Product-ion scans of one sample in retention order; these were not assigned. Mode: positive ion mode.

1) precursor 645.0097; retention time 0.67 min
intense, over 33%: [538.8682,269.0602,194.0463,583.0201,377.0386,627.0352,279.0082,463.9806,523.7877,303.9763,608.7683,586.2275,592.4889,164.0668,356.9347,479.0020,483.8758,555.2980]

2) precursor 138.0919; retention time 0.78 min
intense, over 33%: [138.0926]
moderate, 8 to 33%: [126.0433,125.0393,135.0551,126.9694]
faint, up to 8%: [84.9374,125.9635,136.0752]

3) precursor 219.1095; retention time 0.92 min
intense, over 33%: [219.1126,217.1103,130.0505]
moderate, 8 to 33%: [192.1074,202.1029,133.0788,163.0981,196.0044,134.9581,136.9220,184.0955,193.0631,217.0764,177.1016]

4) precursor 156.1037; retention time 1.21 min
intense, over 33%: [156.1032]
moderate, 8 to 33%: [142.9712,125.0027,106.9901,110.0020,138.0908]
faint, up to 8%: [110.9626,84.0431]

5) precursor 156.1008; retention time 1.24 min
intense, over 33%: [156.1020]
moderate, 8 to 33%: [131.9720,133.9816,138.9570]
faint, up to 8%: [138.0551,138.0927,142.9634,121.9517,139.8728,113.9604,74.9328,134.9901]

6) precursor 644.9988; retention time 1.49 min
intense, over 33%: [479.0658,225.9972,527.9977,557.1339,103.0187]
moderate, 8 to 33%: [450.0931,473.3480]

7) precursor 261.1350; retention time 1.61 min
intense, over 33%: [132.1061,255.0315,174.9757,218.9912]
moderate, 8 to 33%: [233.0482,208.0902,245.1271,205.0001,119.0869,199.9391,245.0947]

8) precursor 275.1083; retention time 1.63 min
intense, over 33%: [275.1096]
moderate, 8 to 33%: [157.1196,155.9800,194.9405,157.0783,160.0708,224.0032,156.9820,163.0259]
faint, up to 8%: [123.0099,259.1113,252.9640,260.1255,187.1111,270.0123,228.0047]

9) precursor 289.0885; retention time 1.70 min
intense, over 33%: [289.0861]
moderate, 8 to 33%: [256.9432,233.1534,263.9113,242.1533,229.1585,244.1362]
faint, up to 8%: [225.2173,213.0550,265.0428,153.0027,260.1500,207.1798,246.9229]

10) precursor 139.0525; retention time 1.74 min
intense, over 33%: [139.0522]
moderate, 8 to 33%: [126.9753,116.9660,113.0362,115.9484,126.0421,122.0608,137.0095,97.9761]
faint, up to 8%: [119.0001,124.9419,125.9619]

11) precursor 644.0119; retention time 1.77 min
intense, over 33%: [644.0074]
moderate, 8 to 33%: [641.0002,298.9144,266.9121]
faint, up to 8%: [345.3915,597.0147,428.2319,560.8727,509.8356,599.7621,641.5148,353.1455,373.0975,489.4990,510.7113,513.0344,586.7567,222.9853]

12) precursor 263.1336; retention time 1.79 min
intense, over 33%: [261.1315]
moderate, 8 to 33%: [263.1370]
faint, up to 8%: [237.0724,79.0221]

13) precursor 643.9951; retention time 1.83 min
intense, over 33%: [467.4419,372.2497,484.4935,611.3170,371.0135,584.9662,596.9880,522.8251,601.1179,590.0871,525.7594,575.1184,623.1654,216.0686,547.6495,609.9166,454.7682,547.0104]

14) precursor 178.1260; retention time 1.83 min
intense, over 33%: [119.0477,136.0841,120.0565,134.9551,91.0514,158.9717,158.9468]

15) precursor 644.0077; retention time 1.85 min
intense, over 33%: [644.0079]
moderate, 8 to 33%: [476.4727,193.0438]
faint, up to 8%: [580.4054,294.9472,444.0741,588.9823,499.0732,415.9335,562.2393,640.9774,370.0811,528.8396,331.4039,592.6245,386.8648,521.8547]

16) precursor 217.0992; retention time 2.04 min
intense, over 33%: [217.1021]
moderate, 8 to 33%: [144.0803,144.0499,192.0178,174.9873]
faint, up to 8%: [198.9760,161.9598]

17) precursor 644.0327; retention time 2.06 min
intense, over 33%: [422.6598,641.0129,621.9575,508.8066,314.9821,404.9867,619.9323,517.2455,385.8925,562.1039,582.1141,481.9759,579.9080,609.1479,315.1777,544.8958,284.0299,309.0721]

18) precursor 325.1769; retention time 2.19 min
intense, over 33%: [325.1722]
moderate, 8 to 33%: [103.0398,207.1154,189.1011]
faint, up to 8%: [209.1260,229.0401,318.8851,125.0678,133.0827,189.0557,299.0824,162.0785,209.0884,103.0744,152.0503,221.1523,227.1210,177.1061]

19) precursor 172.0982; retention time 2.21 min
intense, over 33%: [172.0965,126.0934]
moderate, 8 to 33%: [148.0182]
faint, up to 8%: [150.0112,83.0866,88.9520,122.0192,147.9896,83.0474,130.0056]

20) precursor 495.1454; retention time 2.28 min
intense, over 33%: [495.1481]
moderate, 8 to 33%: [375.2013,316.1589]
faint, up to 8%: [102.0570,137.0040,162.9761,128.0471,141.0710,170.0981,221.1243,283.0550,295.1442,196.9035,278.1123,201.9710,361.8248,426.9451,386.0243]

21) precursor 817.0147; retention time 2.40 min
intense, over 33%: [419.0036,421.0019]
moderate, 8 to 33%: [423.0002,420.0093,422.0058,221.0184]
faint, up to 8%: [416.9942,238.9868,417.9881,326.9837,240.9830]

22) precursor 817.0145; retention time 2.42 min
intense, over 33%: [419.0040,421.0010]
moderate, 8 to 33%: [422.9990,420.0090,422.0037,238.9841]
faint, up to 8%: [221.0179,417.9950,416.9971,417.4961]

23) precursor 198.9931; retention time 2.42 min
intense, over 33%: [85.0283]
moderate, 8 to 33%: [121.0055,127.0408,158.9616,90.9944]
faint, up to 8%: [176.9825,175.0517,105.0120,125.0076,180.0608,181.1628,145.0060,180.1010,150.0929,117.0094,123.0732,177.9586]

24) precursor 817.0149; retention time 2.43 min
intense, over 33%: [419.0028,421.0008]
moderate, 8 to 33%: [422.9998,420.0051,422.0061,221.0189]
faint, up to 8%: [417.9930,238.9851,416.9953,418.4932,223.0175,240.9800]

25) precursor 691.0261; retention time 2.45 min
intense, over 33%: [293.0150,421.0013,419.0064]
moderate, 8 to 33%: [422.9967,294.0152,311.0277,173.0572,372.9172,271.0272,422.8577,272.0316,388.9981]
faint, up to 8%: [406.6550,343.0628,501.5593,295.0199,328.0324,423.9922]

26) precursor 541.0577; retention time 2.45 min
intense, over 33%: [271.0311,156.0122]
moderate, 8 to 33%: [272.0350]
faint, up to 8%: [157.0184,273.0293]

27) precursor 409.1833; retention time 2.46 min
intense, over 33%: [407.1886,409.1833]
moderate, 8 to 33%: [349.1831]

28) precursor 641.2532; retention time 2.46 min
intense, over 33%: [371.2274]
moderate, 8 to 33%: [133.0853,372.2282,89.0596,156.0121,271.0316,177.1110]
faint, up to 8%: [221.1385,373.2291]

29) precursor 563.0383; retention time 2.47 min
intense, over 33%: [293.0121]
moderate, 8 to 33%: [294.0154,295.0103,311.0238]
faint, up to 8%: [271.0314,156.0125,293.0974,481.2662,272.0320]

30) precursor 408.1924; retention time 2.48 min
intense, over 33%: [408.1928,349.1845]
faint, up to 8%: [350.1869]

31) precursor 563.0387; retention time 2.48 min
intense, over 33%: [293.0135]
moderate, 8 to 33%: [294.0151,481.2610,271.0300]
faint, up to 8%: [293.2071,295.0001,482.2672,363.0117,205.0964,273.0156,270.9897,431.0729,290.0672,415.0476,539.0455,469.3008,361.0894,505.8725]

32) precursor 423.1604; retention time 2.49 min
intense, over 33%: [421.1689,423.1611]
moderate, 8 to 33%: [363.1635]
faint, up to 8%: [305.1556]

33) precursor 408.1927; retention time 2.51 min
intense, over 33%: [408.1920,349.1826]
faint, up to 8%: [350.1888]

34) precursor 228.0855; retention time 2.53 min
intense, over 33%: [199.0870,181.0776]
moderate, 8 to 33%: [228.0828,209.0725,154.0670,200.0907,179.0644,201.0879,182.0810]
faint, up to 8%: [183.0909,154.0260,155.0551,204.9554,109.0656,191.1547,88.0743,149.0364,181.9440]

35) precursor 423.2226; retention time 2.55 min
intense, over 33%: [421.1690,423.2206]
moderate, 8 to 33%: [363.1613,194.9678,292.1423,413.0051,307.9215,104.9631,134.0589,335.1704,407.0962,201.0509,211.0273,364.8345,314.9969]
faint, up to 8%: [279.1036,395.0031,295.0948]

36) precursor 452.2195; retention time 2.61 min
intense, over 33%: [452.2184,393.2093]
moderate, 8 to 33%: [394.2114]
faint, up to 8%: [395.2108]

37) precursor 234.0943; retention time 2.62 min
intense, over 33%: [234.0944]
moderate, 8 to 33%: [183.0792,161.0685,205.0888]
faint, up to 8%: [212.0812,207.0932,110.0313,148.0578,139.0528,168.0566,174.0713,152.0565,186.9530,207.0501,147.0392,196.0857,191.0479,193.0136]

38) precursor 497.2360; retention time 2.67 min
intense, over 33%: [497.2358]
faint, up to 8%: [495.2377,339.8054,429.1190,257.1072,164.9315,243.0522,161.0122,354.4310,252.9608,303.1758,336.9730,466.5060,174.0724,351.0711,456.1419,460.1687,468.2567]

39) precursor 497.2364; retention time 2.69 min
intense, over 33%: [497.2360,495.2416]
moderate, 8 to 33%: [437.2372]
faint, up to 8%: [438.2375]

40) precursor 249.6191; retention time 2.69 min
intense, over 33%: [227.1041,207.0531]
moderate, 8 to 33%: [205.0914,183.0777,233.0684,161.0641,181.0384,189.0444,163.0279,225.0670]
faint, up to 8%: [175.0047,196.0889,145.0107,187.0326,153.0674,118.9158,218.0971,139.0536]

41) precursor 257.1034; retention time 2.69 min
intense, over 33%: [257.1023]
moderate, 8 to 33%: [147.0380,182.0598,179.0012,205.0145,137.0708,183.0687,118.0098,203.0042,235.0866,249.0447,89.0607,168.0596,204.0710,226.0810,117.0918,160.0430,187.1086]

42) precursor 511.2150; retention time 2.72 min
intense, over 33%: [509.2213,511.2167]
moderate, 8 to 33%: [451.2152]
faint, up to 8%: [393.2068,233.0669]

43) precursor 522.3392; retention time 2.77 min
intense, over 33%: [503.3069,520.3328,133.0857,89.0596]
moderate, 8 to 33%: [504.3106,177.1126]
faint, up to 8%: [221.1389,505.3109,265.1645,522.3381,134.0906,87.0441,459.2770]

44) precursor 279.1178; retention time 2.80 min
intense, over 33%: [279.1173,182.0605,227.1079]
moderate, 8 to 33%: [181.0607,204.0715,205.0980,160.0453,207.0581,146.0447,196.0847,138.0323,277.0926,161.0677,179.0003,145.0456,174.0727,103.0375,141.0471]

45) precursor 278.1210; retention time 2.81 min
intense, over 33%: [278.1190]
moderate, 8 to 33%: [183.0804,225.0981,205.0889,196.0867,227.1103,177.0454,249.0430,181.0586,182.0611,207.0565]
faint, up to 8%: [139.0505,159.0454,197.0142,115.0075,138.0351,234.0881,203.0792]

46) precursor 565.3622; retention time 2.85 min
intense, over 33%: [547.3325,565.3616,89.0595,133.0858]
moderate, 8 to 33%: [548.3351,177.1127]
faint, up to 8%: [221.1380,549.3419,87.0436,309.1915,265.1631]

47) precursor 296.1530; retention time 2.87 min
intense, over 33%: [296.1540]
moderate, 8 to 33%: [294.1505]
faint, up to 8%: [163.0241,281.0967,171.0146,199.0947,250.1210,142.0608,127.0471,132.0567,155.9757,272.1239,291.9092,134.9740,221.1358,224.1638,156.0904,265.0947]

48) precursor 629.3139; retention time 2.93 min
intense, over 33%: [629.3132]
faint, up to 8%: [627.3201,315.1534,382.2429,253.0855,220.0091,465.9952,315.6565,415.0366,522.0079,306.0693,589.0304,134.0881,569.3076,352.1818,528.1778,371.1440,600.6823]

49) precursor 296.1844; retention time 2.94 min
intense, over 33%: [89.0598,133.0868,177.1135]
moderate, 8 to 33%: [124.0814,155.0990,102.0688,146.0950,80.0561,90.0614]
faint, up to 8%: [199.1242,178.1153,78.0299,186.1170,87.0462,147.0972,176.1105,111.0749,243.1317]

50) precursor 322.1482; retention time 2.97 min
intense, over 33%: [322.1450]
moderate, 8 to 33%: [133.0849,164.0691,314.1602,203.0744,227.1041,247.0947,144.0786,146.0312,193.0663,233.0779,278.1193,168.1797,235.0976,210.0463]
faint, up to 8%: [123.8562,204.0418,265.0605]

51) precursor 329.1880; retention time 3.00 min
intense, over 33%: [89.0589,133.0846,166.0900,144.0773]
moderate, 8 to 33%: [188.1016,210.1179,177.1129,295.0981,221.1358,131.0700]
faint, up to 8%: [90.0615,175.1057,265.1749,153.0857,319.1993,309.1852,137.0768,132.0740]

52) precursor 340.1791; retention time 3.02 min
intense, over 33%: [340.1791]
faint, up to 8%: [89.0598,338.1748,329.6902,134.0923,338.6731,133.0875,330.1906,144.0824,183.8444,165.0363,232.1270]

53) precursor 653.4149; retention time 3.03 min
intense, over 33%: [653.4154,635.3848,133.0857,89.0595]
moderate, 8 to 33%: [636.3858,177.1120,221.1380]
faint, up to 8%: [637.3913,265.1631,87.0437,353.2222]

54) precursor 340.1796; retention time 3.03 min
intense, over 33%: [340.1791]
faint, up to 8%: [338.1660,89.0604,338.6578,133.0878,177.1158,279.9262,144.0785,217.1204,164.0682,320.6942,107.0796,174.1158,189.1085,237.7703,282.1789,253.9066,271.1070]

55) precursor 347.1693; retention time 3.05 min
intense, over 33%: [347.1685]
faint, up to 8%: [345.1653,87.0424,161.0414,171.0642,297.6842,341.0060,212.0770,243.1547,252.1795,235.0807,345.6617,145.0994,219.1421,269.0503,131.0718,191.0883,250.8764]

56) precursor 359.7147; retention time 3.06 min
intense, over 33%: [89.0600,351.2019,166.0904,188.1040,133.0872,210.1168,177.1121]
moderate, 8 to 33%: [144.0773,351.6975,232.1304,337.6759,90.0638,277.0993]
faint, up to 8%: [293.1413,117.0919,102.0694,276.1571,337.1688]

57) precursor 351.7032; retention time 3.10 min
intense, over 33%: [89.0591,166.0908,133.0850,188.1032,144.0769]
moderate, 8 to 33%: [177.1115,221.1352,167.0934,309.1989,175.0956]
faint, up to 8%: [350.1953,331.1693,283.1738,331.0396,91.0765,124.0835,129.0283,165.1095]

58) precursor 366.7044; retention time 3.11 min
intense, over 33%: [151.0646,166.0910,103.0389,232.1295,349.1910,89.0587,251.0755,322.6609,204.0761,292.0681,103.0751,203.0789,146.0405,284.1292,275.0566]
moderate, 8 to 33%: [164.1054,276.1514,366.7044]

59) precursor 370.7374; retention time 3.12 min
intense, over 33%: [89.0590,133.0854,177.1131,155.1001]
moderate, 8 to 33%: [221.1418,199.1269,124.0837,369.1794,144.0769,134.0877,166.0905,102.0681,243.1540,175.0936]
faint, up to 8%: [210.1162,188.1022,146.0931,80.0529]

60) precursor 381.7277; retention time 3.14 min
intense, over 33%: [89.0599,166.0908,188.1035,133.0871,373.2121,144.0777,210.1186,177.1119]
moderate, 8 to 33%: [232.1291,254.1439,221.1367,362.7199,178.1191]
faint, up to 8%: [351.1997,124.0801,155.1005,265.1604,90.0636]

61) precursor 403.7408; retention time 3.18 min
intense, over 33%: [89.0589,133.0868,395.2307,188.1045,166.0905,177.1108,210.1164,232.1316]
moderate, 8 to 33%: [144.0772,395.7316,384.2351,373.2169,384.7397,254.1434,396.2296,124.0787,381.1989,178.1164]

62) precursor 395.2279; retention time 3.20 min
intense, over 33%: [133.0856,89.0589,177.1128]
moderate, 8 to 33%: [166.0889,144.0769,188.1058,221.1385,155.1008,232.1296,210.1166,80.0539,124.0787]
faint, up to 8%: [87.0416,117.0899,199.1278,384.2384,131.0733,102.0668]

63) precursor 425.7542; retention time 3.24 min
intense, over 33%: [133.0852,89.0593,417.2427,210.1170,144.0773,166.0923]
moderate, 8 to 33%: [188.1053,406.2502,221.1399,177.1129,232.1286,243.1523,417.7410,276.1575,254.1423,406.7607]
faint, up to 8%: [153.0838,167.0900]

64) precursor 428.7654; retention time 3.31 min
intense, over 33%: [133.0851,89.0589,177.1145]
moderate, 8 to 33%: [155.1005,199.1280,221.1378,146.0944,102.0673,243.1512,428.7636,178.1184,124.0870,107.0719,173.0230]
faint, up to 8%: [315.0630,426.2084,416.2155,176.0728]

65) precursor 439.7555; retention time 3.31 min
intense, over 33%: [133.0854,89.0598,188.1031,166.0907,177.1120,144.0766]
moderate, 8 to 33%: [221.1425,90.0631,232.1305,210.1165,254.1404,283.1661,89.0462,107.0633,175.0951,199.1271,222.1417,287.0889]

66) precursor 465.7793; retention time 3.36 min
intense, over 33%: [133.0872,89.0593,103.0371,177.1147]
moderate, 8 to 33%: [243.1555,89.0448,219.1262,210.1161,87.0412,463.2622,268.1719,199.1192,279.9474,222.1428,436.0273,446.3470,207.1193,236.1118]

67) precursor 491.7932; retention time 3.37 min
intense, over 33%: [89.0594,133.0858,483.2814,483.7828,177.1117,166.0906]
moderate, 8 to 33%: [210.1198,491.7871,144.0765,232.1297,188.1036,221.1396,276.1562,199.1309,175.0956,481.3090,178.1175,472.2898]

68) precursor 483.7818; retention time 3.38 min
intense, over 33%: [133.0857,89.0603]
moderate, 8 to 33%: [177.1134,166.0904,210.1192,221.1366,144.0767,188.1029,265.1649,87.0454,199.1283,155.0999,124.0815,472.7955,254.1436]
faint, up to 8%: [483.7809,232.1303,481.2570]

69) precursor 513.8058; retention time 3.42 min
intense, over 33%: [133.0852,505.2930,89.0595,505.7948,513.8069,166.0908,210.1180,232.1289]
moderate, 8 to 33%: [177.1120,503.3177,188.1076,254.1458,144.0789,502.8075,494.3102,221.1397,265.1658,276.1577]

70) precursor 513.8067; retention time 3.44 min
intense, over 33%: [89.0600,133.0853,505.2955]
moderate, 8 to 33%: [177.1121,144.0774,254.1439,155.0998,232.1285,188.1030,505.7968,276.1618,494.3030,166.0890,210.1148,506.3067,265.1614,243.1558,178.1171]

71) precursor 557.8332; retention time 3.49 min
intense, over 33%: [557.8314,133.0838,549.3185,89.0594,546.8437,549.8193,550.3272,188.1026]
moderate, 8 to 33%: [177.1171,547.3398,232.1282,144.0767,265.1635,166.0890,210.1129,254.1466,276.1578,124.0797]

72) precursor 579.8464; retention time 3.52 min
intense, over 33%: [579.8472,133.0853,89.0592,571.3372,177.1114,571.8374,568.8509]
moderate, 8 to 33%: [577.8685,572.3370,232.1320,577.3673,569.3596,188.1029,276.1544,254.1428,166.0906,265.1646,144.0827]

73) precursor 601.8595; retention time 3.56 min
intense, over 33%: [601.8566,133.0846,89.0592,177.1129,599.3802,593.3486,593.8495,144.0781]
moderate, 8 to 33%: [210.1167,590.8623,591.3677,166.0898,599.8818,591.8647,131.0700,594.3492,232.1344,243.1575]

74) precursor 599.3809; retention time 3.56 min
intense, over 33%: [133.0839,590.8672,599.3849,89.0592,593.3439,177.1131,232.1292]
moderate, 8 to 33%: [593.8455,594.3508,591.3740,166.0913,254.1478,221.1382,582.3661,210.1187,155.1035,144.0777,591.8575]

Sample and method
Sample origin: Homo sapiens
Mass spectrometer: maXis impact HD
Study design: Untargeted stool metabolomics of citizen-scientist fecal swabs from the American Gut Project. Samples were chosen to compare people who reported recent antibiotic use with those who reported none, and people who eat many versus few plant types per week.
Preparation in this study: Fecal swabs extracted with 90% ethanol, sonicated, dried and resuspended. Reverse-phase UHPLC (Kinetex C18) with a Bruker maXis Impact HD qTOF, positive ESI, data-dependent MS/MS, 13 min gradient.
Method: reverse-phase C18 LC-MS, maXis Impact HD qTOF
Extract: 90% ethanol-water
Material: stool (fecal swab)
Data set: American Gut Phase 1 - Metabolomics
